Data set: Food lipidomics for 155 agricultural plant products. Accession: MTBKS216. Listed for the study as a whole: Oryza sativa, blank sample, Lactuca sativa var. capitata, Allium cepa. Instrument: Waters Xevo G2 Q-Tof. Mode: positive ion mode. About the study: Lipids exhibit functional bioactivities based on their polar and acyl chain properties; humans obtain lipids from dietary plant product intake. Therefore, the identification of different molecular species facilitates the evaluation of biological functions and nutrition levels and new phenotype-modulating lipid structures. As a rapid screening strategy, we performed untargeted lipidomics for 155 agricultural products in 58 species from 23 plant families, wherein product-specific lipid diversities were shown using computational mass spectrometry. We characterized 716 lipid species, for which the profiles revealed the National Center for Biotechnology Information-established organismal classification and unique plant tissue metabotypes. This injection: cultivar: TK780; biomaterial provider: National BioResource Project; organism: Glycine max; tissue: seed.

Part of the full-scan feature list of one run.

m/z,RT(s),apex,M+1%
237.147,844,5.7e2,-
271.153,844,1.2e3,-
227.196,844,1.0e3,-
199.096,844,7.2e2,-
255.121,844,8.9e2,-
257.137,844,6.3e2,-
304.177,844,5.8e2,-
167.107,844,9.7e2,-
165.092,844,6.6e2,-
217.112,844,6.2e2,-
244.149,844,5.9e2,-
155.107,845,1.4e3,17
169.124,845,6.8e2,-
167.101,845,6.7e2,-
267.120,845,6.6e2,-
170.130,845,1.2e3,-
139.048,845,1.1e3,-
185.079,845,9.2e2,-
253.143,845,8.3e2,-
223.135,845,7.7e2,-
257.141,845,6.3e2,-
211.133,845,2.2e3,-
193.125,845,7.9e2,-
129.101,846,7.1e2,-
225.150,846,6.4e2,-
115.077,846,7.4e2,-
213.149,846,9.4e2,-
197.120,846,8.2e2,-
197.156,846,7.1e2,-
283.155,846,6.0e2,-
260.149,847,1.4e3,-
153.091,847,8.7e2,-
251.128,847,7.4e2,-
195.134,847,7.3e2,-
251.165,847,6.4e2,-
139.080,847,6.0e2,-
149.021,847,5.8e2,-
209.121,847,8.9e2,-
141.091,847,8.5e2,-
119.092,847,7.1e2,-
271.154,847,6.5e2,-
181.086,847,1.0e3,-
171.146,847,9.8e2,-
213.109,847,9.6e2,-
149.935,847,9.5e2,-
167.071,847,7.6e2,-
193.120,847,6.6e2,-
182.189,847,5.8e2,-
302.192,848,6.4e2,-
268.149,848,8.8e2,-
269.138,848,7.9e2,-
129.104,848,6.8e2,-
117.088,848,6.2e2,-
274.165,848,1.1e3,-
237.151,848,6.7e2,-
183.105,848,1.5e3,-
149.926,848,1.0e3,-
241.142,848,9.6e2,-
213.112,849,1.3e3,-
187.099,849,8.4e2,-
195.124,849,6.4e2,-
190.959,849,1.4e3,-
228.194,849,1.0e3,-
113.092,849,8.5e2,-
170.088,849,7.5e2,-
179.106,849,6.7e2,-
195.130,850,9.3e2,-
290.188,850,7.4e2,-
255.118,850,6.8e2,-
271.158,850,6.0e2,-
318.188,850,1.1e3,-
251.171,850,1.0e3,-
185.079,850,6.4e2,-
225.149,851,6.8e2,-
197.153,851,6.3e2,-
241.184,851,7.0e2,-
101.059,851,1.0e3,-
277.185,851,6.2e2,-
127.076,851,6.1e2,-
267.122,851,7.0e2,-
119.089,852,1.1e3,-
193.120,852,8.9e2,-
143.111,852,7.9e2,-
109.067,852,7.4e2,-
103.956,852,7.1e2,-
244.156,852,9.4e2,-
197.156,852,7.5e2,-
235.136,852,7.3e2,-
288.180,852,9.4e2,-
246.171,852,9.7e2,-
137.096,852,7.8e2,-
151.107,853,8.8e2,-
279.162,853,7.8e2,-
185.079,853,6.6e2,-
223.131,853,5.8e2,-
274.169,853,6.8e2,-
188.958,853,1.6e3,-
225.113,853,1.3e3,-
197.117,853,1.1e3,-
171.151,853,1.0e3,-
